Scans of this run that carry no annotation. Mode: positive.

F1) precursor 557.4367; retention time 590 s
  205.1562[425]
  209.1170[685]
  236.1288[603]
  237.1113[596]
  317.1811[1186]
  523.4194[480]
  542.4549[541]
  555.4350[446]
  557.4387[10000]

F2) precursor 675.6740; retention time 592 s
  100.0740[571]
  109.1027[510]
  111.0855[657]
  121.1033[663]
  125.1343[565]
  135.1188[546]
  163.1496[510]
  167.1506[638]
  168.0771[528]
  177.1645[970]
  184.0732[3088]
  185.0739[528]
  223.2068[565]
  226.2133[1142]
  240.2285[663]
  247.2416[491]
  251.2986[534]
  268.2835[559]
  303.3045[1431]
  321.3113[1516]
  338.3407[10000]
  419.2786[510]

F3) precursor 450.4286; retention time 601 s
  102.0932[1821]
  219.2178[459]
  277.1725[492]
  311.2563[446]
  311.2929[7573]
  312.3033[658]
  312.3272[745]
  368.3481[10000]
  369.3525[1543]
  370.3664[745]
  448.3925[532]

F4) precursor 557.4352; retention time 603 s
  495.4471[500]
  557.4366[10000]

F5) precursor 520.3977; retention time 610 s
  100.0375[977]
  121.1046[638]
  149.0964[1694]
  149.1469[492]
  163.0718[724]
  181.1236[1283]
  184.0694[558]
  184.1794[864]
  190.1239[1143]
  191.1013[910]
  192.1057[658]
  205.1424[611]
  208.0615[578]
  219.0988[551]
  232.1333[1176]
  250.1437[10000]
  250.1926[532]
  251.1466[2659]
  271.3207[671]
  278.1386[2366]
  296.1460[1395]
  520.3946[5469]

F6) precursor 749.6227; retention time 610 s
  184.0737[10000]
  185.0776[1171]
  186.0777[391]
  361.2717[1575]
  389.3041[383]
  392.2904[688]
  605.5474[2184]
  606.5513[1209]
  607.5583[577]
  746.6075[601]
  747.6057[399]

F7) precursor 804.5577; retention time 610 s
  146.9788[953]
  164.0156[663]
  164.9890[388]
  184.0727[10000]
  185.0745[546]
  249.1628[332]
  265.2510[350]
  361.2718[1044]
  444.3284[354]
  467.2531[490]
  621.4896[407]
  623.4932[501]
  625.5248[840]
  665.5880[366]
  745.4810[354]
  746.4844[953]
  747.4402[347]
  749.5117[1270]
  750.5566[445]
  801.5456[343]
  802.6563[362]
  804.5478[1010]

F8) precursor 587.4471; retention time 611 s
  137.0572[462]
  177.0882[10000]
  177.1270[485]
  177.1437[579]
  178.0906[1041]
  193.0496[923]
  193.1201[2769]
  195.0623[702]
  209.1511[636]
  210.1534[443]
  211.0591[711]
  221.1171[518]
  281.1772[1771]
  309.2016[1554]
  310.2052[796]
  326.2386[721]
  333.1538[405]
  337.2359[1917]
  353.2202[565]
  425.3958[419]
  441.3132[1766]
  469.3545[777]

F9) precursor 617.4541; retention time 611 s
  104.1078[695]
  177.0890[10000]
  184.0756[669]
  187.1078[649]
  191.1130[636]
  193.1209[2683]
  241.1428[472]
  265.1771[1200]
  285.1939[734]
  309.2003[760]
  329.2339[479]
  337.2295[1213]
  346.2193[466]
  392.2303[564]
  409.2868[472]
  441.3246[1010]
  443.3062[453]
  459.3412[623]
  462.8664[446]
  469.3592[649]
  474.7490[459]
  511.3954[531]

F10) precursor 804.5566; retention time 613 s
  81.0762[537]
  100.1217[678]
  123.1207[472]
  146.9826[998]
  147.0014[613]
  184.0722[10000]
  185.0774[466]
  186.0774[586]
  269.2245[792]
  361.2688[1193]
  362.2782[456]
  387.2787[629]
  441.2324[450]
  621.4885[553]
  622.5611[531]
  625.5109[3069]
  627.5059[461]
  665.5826[472]
  749.5056[2115]
  750.5186[716]
  802.2122[591]
  802.6641[1128]

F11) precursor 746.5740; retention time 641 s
  95.0919[303]
  184.0738[10000]
  185.0782[984]
  361.2734[491]
  463.2102[312]
  584.5081[303]
  601.5190[410]
  603.5277[461]
  604.5251[307]
  605.5514[3728]
  606.5540[1307]
  703.4766[571]

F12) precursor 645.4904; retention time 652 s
  155.1052[607]
  177.0888[10000]
  178.0920[1940]
  193.1233[1301]
  221.1126[687]
  249.1473[543]
  265.1782[1205]
  289.1029[726]
  309.2024[1516]
  310.1705[575]
  310.2105[710]
  314.3091[718]
  337.2405[2107]
  338.2422[623]
  397.2925[1101]
  410.2923[559]
  425.3227[814]
  469.3474[1317]
  470.3516[703]
  490.3564[535]
  569.2930[527]
  645.4930[551]

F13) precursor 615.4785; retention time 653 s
  126.0980[753]
  177.0885[10000]
  178.0869[1179]
  193.1191[4177]
  194.1232[732]
  237.1511[446]
  309.2072[1925]
  311.2149[425]
  337.2358[3027]
  338.2277[711]
  469.3469[1506]
  497.3775[1283]
  541.2867[460]

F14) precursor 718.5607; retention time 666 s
  121.1028[545]
  184.0744[10000]
  185.0793[1648]
  211.1448[611]
  252.1304[525]
  311.2497[419]
  339.2915[385]
  359.2519[458]
  378.2632[385]
  390.3470[425]
  502.4422[458]
  573.4767[498]
  575.4899[585]
  576.5008[1063]
  576.5466[379]
  577.5175[1243]
  716.4129[392]

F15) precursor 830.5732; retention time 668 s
  98.9880[891]
  177.0882[1064]
  184.0713[10000]
  211.0913[623]
  327.1356[692]
  421.2586[528]
  651.5283[588]
  689.5594[822]
  693.6207[674]
  758.5662[519]
  769.5176[727]
  772.4885[571]
  776.5916[744]
  827.5650[519]
  827.6617[528]
  827.7272[580]
  828.5354[986]
  828.6960[865]
  828.7861[597]
  830.5756[4592]

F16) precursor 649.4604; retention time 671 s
  121.0664[464]
  125.0653[315]
  167.0666[577]
  208.1418[432]
  211.0617[513]
  213.0772[1215]
  252.2678[336]
  262.2462[1278]
  263.2555[382]
  264.2683[2375]
  265.2702[521]
  282.2780[768]
  283.2749[375]
  306.2356[358]
  365.2007[468]
  477.3331[425]
  535.5086[354]
  537.3351[1785]
  589.4437[1002]
  612.6250[365]
  647.4559[2086]
  649.4586[10000]

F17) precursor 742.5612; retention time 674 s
  95.0892[787]
  121.1052[1099]
  184.0737[10000]
  185.0737[1090]
  308.1498[4199]
  337.2789[825]
  420.2711[815]
  533.4016[891]
  536.5197[797]
  543.4458[797]
  577.5080[1005]
  599.4952[1536]
  601.5228[2786]
  603.5242[1299]
  603.5695[844]
  604.5352[995]
  605.5481[3337]
  683.4816[1014]
  684.5203[1109]
  685.4982[977]
  727.5744[872]
  740.5717[844]

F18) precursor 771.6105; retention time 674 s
  99.0461[405]
  104.1103[475]
  146.9889[465]
  164.0088[1716]
  184.0738[10000]
  185.0761[1786]
  185.1152[456]
  297.0757[432]
  337.2664[577]
  442.2754[423]
  480.3286[465]
  606.5366[461]
  628.5394[405]
  629.5463[995]
  632.5554[498]
  666.5199[456]
  711.5187[790]
  725.5031[521]
  729.4662[1116]
  730.4745[414]
  768.5713[484]
  769.5358[558]

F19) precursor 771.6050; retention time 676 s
  162.9656[362]
  164.0088[1268]
  184.0745[10000]
  185.0692[430]
  309.1530[481]
  441.2394[529]
  489.2394[346]
  628.5420[505]
  629.4934[374]
  629.5546[394]
  631.5035[461]
  633.5062[497]
  633.5924[529]
  666.5305[680]
  667.5361[426]
  729.4850[919]
  730.4990[632]
  767.5933[398]
  768.4855[398]
  768.5412[430]
  768.5878[756]
  769.5829[581]

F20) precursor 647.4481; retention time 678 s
  157.0898[613]
  193.0514[523]
  211.0670[1515]
  212.0648[662]
  213.0733[920]
  230.0667[505]
  262.2532[2189]
  264.2688[4341]
  265.2748[517]
  266.2735[523]
  286.2037[547]
  312.3387[698]
  363.2137[607]
  371.1682[523]
  423.2224[571]
  474.2814[553]
  535.3398[541]
  536.3477[950]
  537.3419[746]
  587.4260[1064]
  628.5939[631]
  647.4439[10000]

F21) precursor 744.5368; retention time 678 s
  120.9672[560]
  164.0086[1071]
  184.0728[4939]
  185.0803[777]
  251.0924[585]
  305.1720[785]
  308.1483[875]
  309.1444[691]
  420.2510[597]
  463.2056[568]
  463.2314[621]
  572.3951[1161]
  602.5247[507]
  604.5419[765]
  605.4862[580]
  605.5510[3599]
  606.5583[1145]
  684.4487[609]
  686.5269[515]
  703.4634[1504]
  742.5305[507]
  744.5369[10000]

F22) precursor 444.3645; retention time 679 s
  109.1013[443]
  115.0743[692]
  153.0652[421]
  177.0861[550]
  255.1181[514]
  267.0876[750]
  350.3351[607]
  444.3651[10000]

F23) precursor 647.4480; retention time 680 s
  123.0451[458]
  185.0771[711]
  209.1151[452]
  211.0607[1987]
  213.0739[532]
  247.2405[558]
  262.2496[492]
  264.2660[2206]
  279.1240[571]
  280.2664[1116]
  427.4624[605]
  474.2915[724]
  475.2950[432]
  531.4028[492]
  535.3232[1149]
  535.3640[844]
  560.5256[432]
  587.4254[2067]
  628.5994[591]
  643.1961[518]
  645.3426[684]
  647.4503[10000]

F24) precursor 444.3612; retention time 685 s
  101.0749[522]
  109.1072[495]
  166.0698[780]
  179.0745[984]
  237.1527[529]
  293.1703[556]
  317.2069[645]
  348.2503[400]
  444.3679[10000]

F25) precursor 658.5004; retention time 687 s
  193.1584[308]
  207.0691[553]
  234.1567[284]
  236.1224[292]
  253.1430[378]
  265.1235[623]
  281.1397[390]
  307.1540[413]
  323.1439[323]
  392.2882[331]
  416.2408[577]
  432.2310[1107]
  434.2418[627]
  434.2769[343]
  544.3578[1224]
  545.3605[745]
  546.3679[1119]
  546.4396[553]
  550.3680[409]
  601.4810[398]
  656.4904[5229]
  658.4984[10000]

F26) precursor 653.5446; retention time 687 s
  135.0827[646]
  137.0631[615]
  147.0809[677]
  149.0592[802]
  167.0634[919]
  185.0775[592]
  190.1207[1931]
  192.1398[1675]
  218.1251[1005]
  220.0952[1581]
  234.1111[1028]
  237.1102[608]
  238.1354[677]
  262.1116[4890]
  263.1104[1823]
  264.1232[10000]
  265.1221[1714]
  280.1133[3232]
  282.1342[2749]
  284.2969[600]
  544.3542[2998]
  545.3539[623]

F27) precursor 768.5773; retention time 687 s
  93.0750[804]
  120.9641[559]
  123.0426[712]
  138.0692[620]
  146.9859[663]
  164.0128[737]
  167.9812[627]
  179.1829[712]
  184.0732[10000]
  185.0725[1799]
  191.0697[510]
  240.1660[516]
  363.2881[633]
  367.1729[534]
  605.5468[848]
  627.5328[694]
  630.5637[706]
  656.5739[596]
  707.5020[725]
  709.5071[1548]
  725.5188[534]
  766.5243[627]

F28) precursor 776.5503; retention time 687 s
  111.0829[665]
  121.1041[764]
  146.9837[1088]
  164.0114[967]
  164.9945[695]
  184.0733[10000]
  186.0840[643]
  203.1825[1587]
  300.1079[793]
  361.2697[1126]
  448.2019[657]
  575.5078[1300]
  594.4463[627]
  597.4863[1157]
  600.5008[779]
  721.4694[1111]
  722.4810[1028]
  731.5012[1021]
  732.5123[945]
  773.5289[1489]
  773.6439[627]
  774.5389[1558]

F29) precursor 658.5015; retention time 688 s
  156.0378[465]
  169.1092[397]
  181.1031[329]
  225.0722[1175]
  227.0921[958]
  265.1254[317]
  275.2095[485]
  370.2294[573]
  416.2410[461]
  421.2551[345]
  433.2438[626]
  434.2702[826]
  435.2684[469]
  489.3232[329]
  544.3578[1816]
  545.3702[1122]
  546.3771[3457]
  547.3682[666]
  548.3765[417]
  588.5306[337]
  656.4807[4209]
  658.5020[10000]

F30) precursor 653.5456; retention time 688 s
  163.1145[737]
  165.1365[992]
  168.0997[746]
  179.1031[779]
  180.1388[678]
  190.1252[2483]
  192.1371[3433]
  193.1423[805]
  207.2179[695]
  220.0986[1823]
  220.1315[814]
  223.1350[703]
  249.1517[678]
  262.1078[5957]
  263.1148[687]
  264.1232[10000]
  264.1641[992]
  265.1258[1127]
  280.1247[1610]
  282.1347[2279]
  544.3665[1187]
  545.3505[822]

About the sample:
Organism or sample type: Homo sapiens
MS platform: maXis
Study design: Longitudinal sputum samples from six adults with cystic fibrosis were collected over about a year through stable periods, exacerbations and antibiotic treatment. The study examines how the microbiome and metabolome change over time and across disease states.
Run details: extract: ethyl acetate and methanol; method: Bruker maXis Impact II, C18 reversed-phase LC-MS/MS; clinical group: cystic fibrosis; material: sputum
Title: Longitudinal CF Sputum Samples
